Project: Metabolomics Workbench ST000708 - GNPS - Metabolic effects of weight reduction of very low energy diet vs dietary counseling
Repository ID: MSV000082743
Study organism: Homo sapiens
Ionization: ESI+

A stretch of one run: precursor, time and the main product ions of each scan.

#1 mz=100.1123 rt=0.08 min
53.0392 , 3
55.0553 , 100
83.0832 , 87
100.1090 , 87

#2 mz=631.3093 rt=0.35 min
155.0633 , 74
173.0743 , 61
186.9886 , 22
217.0972 , 100
268.9842 , 34
389.1652 , 32
433.1858 , 86
477.2090 , 33
561.2338 , 17
622.7695 , 38

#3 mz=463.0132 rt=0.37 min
135.0038 , 85
216.9960 , 8
217.0113 , 12
217.0796 , 10
299.0082 , 100
381.0121 , 5
381.0927 , 5
381.1189 , 7
402.9198 , 7
463.0115 , 55

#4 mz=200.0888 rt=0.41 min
54.9874 , 7
54.9986 , 5
71.9517 , 3
98.9764 , 91
140.0008 , 10
158.0929 , 4
159.0342 , 31
200.0875 , 100

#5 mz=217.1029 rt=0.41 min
77.0511 , 3
83.0639 , 3
93.0332 , 2
98.9739 , 12
111.0440 , 5
135.0064 , 25
155.0746 , 5
157.0208 , 6
217.1042 , 100

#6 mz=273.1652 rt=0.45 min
122.1073 , 7
128.9528 , 8
231.1225 , 3
256.1646 , 11
273.1637 , 100

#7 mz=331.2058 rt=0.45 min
91.0541 , 20
98.9848 , 29
149.0220 , 18
150.0263 , 16
176.9908 , 12
206.0871 , 15
254.9890 , 15
286.9753 , 23
314.1378 , 7
331.2106 , 100

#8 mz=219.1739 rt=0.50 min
54.9889 , 8
98.9758 , 100
119.0865 , 4
158.9953 , 12
159.0327 , 32
203.1428 , 16
219.1741 , 65

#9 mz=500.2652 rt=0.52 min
105.0705 , 19
114.0968 , 11
117.0911 , 18
175.1307 , 21
233.1805 , 15
291.2187 , 12
320.0394 , 11
387.1779 , 21
483.3566 , 100
500.2688 , 70

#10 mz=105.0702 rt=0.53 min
51.0261 , 42
64.0198 , 67
77.0427 , 100
79.0500 , 4
79.0619 , 25
105.0734 , 83

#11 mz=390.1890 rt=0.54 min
88.0743 , 3
93.0823 , 14
105.0698 , 77
106.0733 , 25
107.0749 , 18
355.0686 , 27
390.1883 , 100

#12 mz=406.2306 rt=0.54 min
105.0701 , 23
106.0740 , 11
121.0653 , 13
122.0694 , 8
123.0705 , 3
129.0562 , 3
268.1251 , 4
269.1252 , 7
388.1842 , 4
389.1855 , 100

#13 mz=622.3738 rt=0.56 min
219.1736 , 100
387.1880 , 19
409.1588 , 9
436.8321 , 3
622.3749 , 84

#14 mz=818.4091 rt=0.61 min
119.0859 , 12
281.1384 , 5
387.1786 , 25
404.2054 , 15
415.2108 , 100
432.2376 , 51
818.4092 , 35

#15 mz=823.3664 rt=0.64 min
409.1618 , 22
437.1928 , 100
823.3666 , 32

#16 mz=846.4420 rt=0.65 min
119.0859 , 11
281.1373 , 5
415.2110 , 100
432.2365 , 52
846.4438 , 30

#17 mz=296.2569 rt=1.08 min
88.0774 , 7
149.0226 , 90
166.0087 , 15
184.0199 , 15
195.0739 , 4
205.0833 , 14
240.0823 , 10
254.1513 , 5
279.1623 , 31
296.2561 , 100

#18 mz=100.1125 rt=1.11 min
53.0423 , 5
55.0576 , 100
58.0671 , 4
83.0873 , 84
100.1145 , 83

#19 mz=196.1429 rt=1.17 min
69.9637 , 11
71.9424 , 12
112.0504 , 5
113.9509 , 100
113.9829 , 4
141.9561 , 7
154.0952 , 7
154.9773 , 76
196.1423 , 12

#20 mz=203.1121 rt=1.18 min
82.9977 , 95
101.0088 , 100
101.9505 , 25
102.0910 , 12
142.9788 , 13
143.0186 , 27
143.0575 , 98
161.0983 , 27
161.9697 , 43
162.0023 , 12

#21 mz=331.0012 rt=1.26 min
91.0552 , 22
98.9838 , 100
149.0209 , 33
150.0277 , 17
176.9862 , 35
210.9908 , 15
252.9954 , 44
254.9903 , 19
314.1477 , 34
331.0030 , 87

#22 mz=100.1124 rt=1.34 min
53.0408 , 4
55.0571 , 100
83.0872 , 78
100.1138 , 82

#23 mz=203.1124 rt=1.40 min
82.9973 , 92
101.0089 , 71
102.0916 , 21
111.0031 , 18
120.9378 , 15
125.0145 , 15
142.9797 , 16
143.0538 , 100
161.0892 , 14
161.9762 , 17

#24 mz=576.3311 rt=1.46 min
88.1138 , 31
133.0854 , 1
277.2188 , 3
351.9228 , 2
414.9584 , 2
456.2814 , 2
496.4251 , 4
559.3772 , 2
559.3940 , 3
576.3318 , 100

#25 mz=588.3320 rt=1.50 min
100.1124 , 11
105.0684 , 2
249.1128 , 2
369.1701 , 1
489.2284 , 10
570.3155 , 1
588.3301 , 100

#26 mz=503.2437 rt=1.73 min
105.0723 , 15
119.0498 , 5
119.0840 , 26
133.0653 , 4
249.1089 , 5
338.9657 , 4
383.1554 , 4
383.1981 , 4
420.9769 , 6
503.2414 , 100

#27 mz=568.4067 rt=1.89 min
184.0728 , 12
492.3438 , 7
510.3550 , 100
568.4085 , 12

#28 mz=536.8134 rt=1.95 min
104.1074 , 4
311.0278 , 5
331.9311 , 5
430.1590 , 6
448.1874 , 4
492.3438 , 42
507.2477 , 12
507.2758 , 6
527.8166 , 5
536.8118 , 100

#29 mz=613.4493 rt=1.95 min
104.1071 , 11
126.0975 , 1
511.4103 , 2
512.3621 , 12
530.1831 , 2
532.3194 , 7
553.3091 , 3
582.2994 , 7
583.2824 , 2
613.4550 , 100

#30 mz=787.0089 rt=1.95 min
473.2351 , 4
473.2622 , 24
532.3339 , 100
533.3340 , 8
787.0090 , 18
